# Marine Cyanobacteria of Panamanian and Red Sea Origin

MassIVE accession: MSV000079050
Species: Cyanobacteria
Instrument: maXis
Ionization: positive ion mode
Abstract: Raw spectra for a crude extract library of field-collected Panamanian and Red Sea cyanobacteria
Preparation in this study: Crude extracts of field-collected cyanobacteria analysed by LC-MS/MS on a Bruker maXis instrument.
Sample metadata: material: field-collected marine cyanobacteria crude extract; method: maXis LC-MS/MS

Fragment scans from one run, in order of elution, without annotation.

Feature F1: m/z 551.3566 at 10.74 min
549.338; 1000 | 551.354; 876 | 251.092; 182 | 185.081; 165 | 205.085; 129 | 437.212; 87 | 439.226; 79 | 549.249; 71 | 533.283; 65 | 381.226; 61 | 267.086; 61 | 531.383; 61 | 269.102; 58 | 268.728; 56

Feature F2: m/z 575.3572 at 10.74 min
575.356; 1000 | 251.088; 251 | 573.430; 203 | 561.284; 198 | 572.397; 185 | 403.205; 149 | 351.098; 145 | 404.220; 145 | 533.253; 126 | 159.110; 120 | 275.202; 117 | 149.132; 105 | 463.227; 102 | 205.089; 92

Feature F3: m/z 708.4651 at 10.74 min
708.462; 1000 | 705.987; 281 | 364.175; 255 | 706.492; 226 | 346.167; 176 | 705.455; 111 | 365.192; 105 | 133.085; 103 | 649.481; 103 | 324.176; 102 | 536.315; 97 | 157.122; 88 | 161.103; 82 | 424.189; 80

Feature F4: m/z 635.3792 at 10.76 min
635.375; 1000 | 251.093; 429 | 211.097; 289 | 563.266; 192 | 205.085; 160 | 223.095; 151 | 575.354; 138 | 233.082; 138 | 252.092; 112 | 269.100; 109 | 633.462; 105 | 463.232; 78 | 632.453; 73 | 206.086; 68

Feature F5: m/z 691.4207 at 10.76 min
691.417; 1000 | 687.474; 88 | 279.119; 66 | 689.418; 56 | 688.463; 56 | 270.184; 51 | 689.517; 47 | 580.276; 44 | 377.797; 40 | 205.111; 40 | 176.151; 39 | 268.102; 39 | 674.411; 39 | 673.487; 39

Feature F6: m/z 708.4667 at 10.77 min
708.464; 1000 | 705.985; 378 | 706.480; 342 | 364.175; 288 | 349.261; 234 | 346.166; 206 | 705.446; 110 | 476.304; 100 | 117.093; 93 | 693.452; 89 | 649.475; 87 | 704.436; 87 | 345.927; 86 | 262.718; 85

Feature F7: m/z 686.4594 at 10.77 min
686.451; 1000 | 279.123; 412 | 445.192; 245 | 683.966; 193 | 684.470; 150 | 501.244; 132 | 149.063; 127 | 558.301; 107 | 280.127; 106 | 382.271; 79 | 447.190; 79 | 683.860; 79 | 335.188; 78 | 173.126; 73

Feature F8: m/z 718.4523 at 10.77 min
718.450; 1000 | 293.173; 366 | 716.434; 236 | 277.119; 119 | 302.209; 119 | 658.420; 119 | 601.371; 114 | 209.074; 112 | 137.060; 103 | 715.348; 103 | 203.103; 101 | 292.152; 99 | 606.337; 99 | 216.976; 97

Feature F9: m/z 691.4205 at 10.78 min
691.415; 1000 | 687.959; 57 | 687.458; 50 | 688.442; 42 | 688.491; 39 | 251.095; 38 | 177.110; 33 | 687.531; 32 | 276.203; 30 | 686.207; 29 | 178.107; 28 | 549.478; 28 | 333.290; 26 | 334.159; 26

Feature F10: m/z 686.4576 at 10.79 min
686.452; 1000 | 445.186; 378 | 279.124; 241 | 683.967; 200 | 684.471; 157 | 280.125; 109 | 269.204; 73 | 684.417; 61 | 135.116; 57 | 501.253; 57 | 335.186; 57 | 683.610; 55 | 446.185; 53 | 133.082; 51

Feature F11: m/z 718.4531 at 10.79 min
718.448; 1000 | 715.450; 277 | 716.434; 237 | 658.427; 191 | 288.159; 171 | 563.390; 144 | 447.291; 143 | 418.291; 139 | 295.114; 130 | 277.108; 128 | 334.163; 123 | 157.102; 113 | 715.510; 111 | 231.102; 99

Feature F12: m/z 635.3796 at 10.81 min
635.378; 1000 | 251.093; 634 | 233.080; 363 | 269.101; 286 | 575.355; 245 | 205.086; 221 | 632.413; 153 | 515.335; 142 | 187.075; 141 | 463.230; 131 | 633.415; 124 | 403.208; 119 | 223.098; 109 | 209.082; 104

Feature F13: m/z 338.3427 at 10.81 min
338.342; 1000 | 319.295; 251 | 336.320; 209 | 320.302; 143 | 142.122; 114 | 177.166; 109 | 321.314; 109 | 219.172; 106 | 301.288; 92 | 207.175; 84 | 293.140; 68 | 105.065; 65 | 123.080; 65 | 114.088; 63

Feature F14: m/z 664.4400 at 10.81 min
664.436; 1000 | 661.957; 307 | 662.426; 261 | 661.448; 179 | 661.387; 135 | 287.174; 96 | 221.143; 92 | 133.084; 85 | 662.566; 84 | 493.291; 83 | 602.337; 77 | 136.077; 65 | 402.802; 62 | 627.478; 61

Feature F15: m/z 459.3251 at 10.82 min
459.323; 1000 | 457.351; 137 | 105.070; 117 | 63.898; 95 | 107.080; 83 | 456.321; 82 | 457.305; 80 | 177.127; 71 | 363.233; 60 | 439.420; 53 | 421.319; 52

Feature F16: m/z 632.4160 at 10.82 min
251.092; 1000 | 632.409; 727 | 269.101; 693 | 205.088; 445 | 233.080; 326 | 630.416; 257 | 629.430; 217 | 215.069; 211 | 381.230; 211 | 463.230; 186 | 187.074; 184 | 575.357; 181 | 515.333; 173 | 159.078; 172

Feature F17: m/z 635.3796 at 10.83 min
635.377; 1000 | 251.093; 224 | 269.102; 135 | 632.412; 122 | 187.074; 118 | 205.085; 116 | 233.081; 102 | 633.418; 91 | 252.092; 88 | 575.356; 87 | 209.079; 82 | 515.335; 62 | 189.091; 61 | 459.277; 52

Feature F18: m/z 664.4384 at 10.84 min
664.436; 1000 | 661.956; 218 | 662.458; 154 | 661.389; 129 | 662.412; 109 | 661.449; 83 | 602.345; 83 | 603.361; 69 | 109.100; 38 | 328.695; 35 | 199.926; 32 | 563.497; 31 | 389.251; 30 | 102.069; 30

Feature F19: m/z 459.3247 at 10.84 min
459.324; 1000 | 457.367; 210 | 161.129; 81 | 219.178; 78 | 156.092; 72 | 203.181; 70 | 212.238; 70 | 233.198; 64 | 457.324; 59 | 439.353; 49

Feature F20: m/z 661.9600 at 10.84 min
660.453; 1000 | 661.956; 959 | 659.467; 746 | 144.075; 728 | 653.444; 493 | 602.345; 479 | 653.944; 429 | 290.141; 415 | 295.114; 382 | 296.122; 378 | 361.235; 327 | 277.107; 323 | 360.235; 304 | 551.282; 290

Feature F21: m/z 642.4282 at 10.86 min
642.422; 1000 | 640.450; 287 | 639.945; 97 | 313.219; 84 | 191.141; 71 | 505.298; 69 | 265.072; 68 | 121.100; 67 | 166.097; 66 | 494.826; 66 | 639.503; 65 | 102.064; 63 | 163.152; 60 | 295.111; 59

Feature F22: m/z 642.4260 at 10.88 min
642.423; 1000 | 640.444; 170 | 639.946; 108 | 133.085; 76 | 191.176; 58 | 283.080; 53 | 639.415; 52 | 265.067; 51 | 311.065; 50 | 632.438; 49 | 261.070; 49 | 623.452; 48 | 249.075; 46 | 356.172; 45

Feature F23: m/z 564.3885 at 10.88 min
564.385; 1000 | 370.256; 258 | 561.414; 239 | 258.131; 224 | 392.243; 197 | 240.121; 118 | 537.265; 117 | 562.412; 115 | 504.366; 113 | 482.383; 88 | 105.070; 82 | 217.106; 81 | 310.199; 71 | 255.230; 69

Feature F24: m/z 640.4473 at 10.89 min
640.441; 1000 | 637.398; 816 | 638.306; 569 | 636.376; 527 | 624.470; 494 | 338.160; 431 | 638.416; 398 | 638.534; 385 | 297.182; 381 | 221.078; 364 | 564.268; 364 | 637.297; 335 | 341.158; 305 | 133.083; 301

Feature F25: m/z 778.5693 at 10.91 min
602.535; 1000 | 778.564; 518 | 282.279; 503 | 603.539; 341 | 300.288; 245 | 584.524; 179 | 264.267; 178 | 566.515; 153 | 283.283; 109 | 585.525; 103 | 266.249; 86 | 326.270; 83 | 548.503; 83 | 604.539; 81

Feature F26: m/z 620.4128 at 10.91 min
620.410; 1000 | 618.415; 127 | 617.932; 115 | 177.110; 85 | 609.421; 78 | 617.413; 75 | 377.218; 66 | 609.923; 42 | 312.294; 41 | 204.087; 40 | 598.876; 38 | 557.389; 38 | 578.170; 33 | 365.196; 33

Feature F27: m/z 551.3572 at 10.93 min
551.355; 1000 | 549.338; 920 | 549.248; 466 | 207.063; 148 | 225.075; 135 | 179.069; 105 | 151.075; 88 | 167.069; 80 | 293.134; 68 | 185.082; 58 | 379.206; 55 | 161.057; 52 | 244.131; 50 | 439.228; 50

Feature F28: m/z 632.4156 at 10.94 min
632.413; 1000 | 293.170; 177 | 572.390; 167 | 460.269; 162 | 205.085; 137 | 244.135; 137 | 308.152; 123 | 630.405; 122 | 629.423; 119 | 233.080; 98 | 290.140; 95 | 553.371; 81 | 516.325; 81 | 251.093; 79

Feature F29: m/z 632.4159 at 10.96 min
632.411; 1000 | 630.391; 200 | 293.171; 122 | 211.095; 102 | 460.266; 98 | 629.408; 97 | 244.130; 93 | 572.395; 89 | 629.443; 85 | 569.430; 83 | 290.141; 71 | 234.148; 63 | 630.435; 62 | 461.267; 59

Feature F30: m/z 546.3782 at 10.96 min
546.375; 1000 | 544.359; 160 | 434.248; 118 | 464.216; 110 | 183.064; 93 | 489.316; 65 | 520.205; 63 | 281.137; 63 | 201.078; 62 | 293.122; 59 | 543.384; 56 | 521.256; 55 | 432.231; 53 | 179.069; 47
